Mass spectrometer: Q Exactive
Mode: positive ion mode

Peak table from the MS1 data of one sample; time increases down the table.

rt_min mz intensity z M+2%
7.31 127.050 8.9e4 - -
7.31 370.114 8.6e4 - -
7.31 462.159 8.0e4 - -
7.31 440.058 5.5e4 - -
7.33 418.076 2.4e5 1 -
7.33 270.073 1.5e5 - -
7.33 369.042 1.5e5 - -
7.33 544.131 1.2e5 - -
7.33 412.124 7.1e4 - -
7.33 272.076 6.6e4 - -
7.33 470.152 6.6e4 - -
7.33 405.082 6.6e4 - -
7.36 392.118 2.9e5 1 -
7.36 217.118 2.3e5 - -
7.36 189.123 2.1e5 - -
7.36 414.104 2.1e5 - -
7.36 466.119 1.5e5 - -
7.36 315.034 1.5e5 - -
7.36 155.010 1.4e5 - -
7.36 189.039 1.2e5 - -
7.36 395.110 8.2e4 - -
7.36 176.055 7.2e4 - -
7.36 244.093 5.3e4 - -
7.38 528.135 3.1e5 1 -
7.38 648.199 2.6e5 - -
7.38 620.162 2.3e5 1 -
7.38 176.092 2.2e5 - -
7.38 205.097 2.2e5 - -
7.38 629.189 9.4e4 - -
7.38 470.130 7.8e4 - -
7.38 417.079 7.3e4 - -
7.38 103.058 6.8e4 - -
7.38 610.178 6.4e4 - -
7.38 371.315 6.2e4 - -
7.38 218.047 5.7e4 - -
7.38 152.047 5.0e4 - -
7.38 257.076 4.5e4 - -
7.41 168.069 3.4e5 - -
7.41 538.162 3.2e5 - -
7.41 446.058 2.1e5 - -
